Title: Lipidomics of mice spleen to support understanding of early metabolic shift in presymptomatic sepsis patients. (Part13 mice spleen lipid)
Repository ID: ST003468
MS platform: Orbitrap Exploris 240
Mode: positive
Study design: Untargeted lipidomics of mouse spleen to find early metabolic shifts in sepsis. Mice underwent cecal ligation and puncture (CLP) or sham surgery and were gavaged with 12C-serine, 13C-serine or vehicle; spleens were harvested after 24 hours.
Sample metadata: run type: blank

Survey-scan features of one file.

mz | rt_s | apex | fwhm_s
843.244 | 798 | 3.7e5 | 6
845.370 | 798 | 3.7e5 | 6
1082.302 | 798 | 3.7e5 | 16
841.742 | 798 | 3.6e5 | 5
751.775 | 798 | 3.6e5 | 5
762.785 | 798 | 3.5e5 | 3
764.676 | 798 | 3.3e5 | 6
865.637 | 798 | 3.3e5 | 3
793.959 | 798 | 3.1e5 | 5
845.243 | 798 | 3.0e5 | 5
796.211 | 798 | 2.8e5 | 12
733.546 | 798 | 2.7e5 | 18
869.140 | 798 | 2.7e5 | 4
773.014 | 798 | 2.5e5 | 5
936.693 | 798 | 2.5e5 | 6
722.528 | 798 | 1.4e6 | 66
790.583 | 798 | 8.9e5 | 9
812.348 | 798 | 6.6e5 | 7
777.686 | 798 | 6.3e5 | 7
821.604 | 798 | 6.2e5 | 9
798.589 | 798 | 6.2e5 | 5
859.631 | 798 | 6.1e5 | 11
1154.853 | 798 | 5.9e5 | 5
823.480 | 798 | 5.5e5 | 6
828.609 | 798 | 5.3e5 | 8
790.458 | 798 | 5.3e5 | 11
812.225 | 798 | 5.1e5 | 6
812.473 | 798 | 4.9e5 | 10
894.658 | 798 | 4.9e5 | 7
776.015 | 798 | 4.8e5 | 7
766.570 | 798 | 4.7e5 | 5
775.792 | 798 | 4.6e5 | 4
793.585 | 798 | 4.4e5 | 10
843.496 | 798 | 4.4e5 | 8
828.735 | 798 | 4.3e5 | 7
786.832 | 798 | 4.3e5 | 3
801.923 | 798 | 4.3e5 | 7
759.671 | 798 | 4.3e5 | 5
799.466 | 798 | 4.2e5 | 4
852.627 | 798 | 4.1e5 | 8
824.983 | 798 | 4.0e5 | 5
738.658 | 798 | 3.9e5 | 5
759.895 | 798 | 3.9e5 | 10
843.622 | 798 | 3.8e5 | 17
794.084 | 798 | 3.7e5 | 12
771.233 | 798 | 3.3e5 | 7
1155.105 | 798 | 3.3e5 | 8
746.661 | 798 | 3.3e5 | 5
917.671 | 798 | 3.1e5 | 10
1169.865 | 798 | 2.7e5 | 8
864.888 | 798 | 2.6e5 | 5
772.568 | 799 | 8.4e5 | 11
808.596 | 799 | 6.6e5 | 7
784.020 | 799 | 6.1e5 | 6
832.611 | 799 | 5.7e5 | 10
746.888 | 799 | 5.6e5 | 9
772.454 | 799 | 5.6e5 | 7
839.619 | 799 | 5.5e5 | 10
798.698 | 799 | 5.4e5 | 6
826.608 | 799 | 5.4e5 | 7
767.565 | 799 | 5.3e5 | 10
759.781 | 799 | 5.3e5 | 4
766.121 | 799 | 5.2e5 | 9
819.724 | 799 | 5.2e5 | 9
768.567 | 799 | 5.1e5 | 9
797.032 | 799 | 5.1e5 | 6
792.087 | 799 | 5.1e5 | 5
805.096 | 799 | 5.1e5 | 9
821.479 | 799 | 4.8e5 | 7
782.466 | 799 | 4.7e5 | 7
846.625 | 799 | 4.7e5 | 12
845.497 | 799 | 4.7e5 | 3
824.608 | 799 | 4.6e5 | 8
801.469 | 799 | 4.5e5 | 13
826.861 | 799 | 4.5e5 | 4
845.122 | 799 | 4.2e5 | 9
787.469 | 799 | 4.2e5 | 5
779.242 | 799 | 4.1e5 | 14
1169.615 | 799 | 4.1e5 | 8
1169.364 | 799 | 4.1e5 | 7
782.242 | 799 | 4.1e5 | 9
863.634 | 799 | 4.0e5 | 10
1140.345 | 799 | 4.0e5 | 10
965.711 | 799 | 4.0e5 | 7
769.676 | 799 | 4.0e5 | 7
814.223 | 799 | 3.9e5 | 8
832.362 | 799 | 3.9e5 | 7
785.078 | 799 | 3.9e5 | 14
779.018 | 799 | 3.8e5 | 10
838.616 | 799 | 3.8e5 | 15
860.004 | 799 | 3.7e5 | 5
1183.876 | 799 | 3.7e5 | 8
793.697 | 799 | 3.7e5 | 6
793.474 | 799 | 3.6e5 | 5
815.600 | 799 | 3.6e5 | 14
857.756 | 799 | 3.5e5 | 5
872.640 | 799 | 3.4e5 | 7
846.746 | 799 | 3.4e5 | 6
939.301 | 799 | 3.3e5 | 7
754.777 | 799 | 3.3e5 | 9
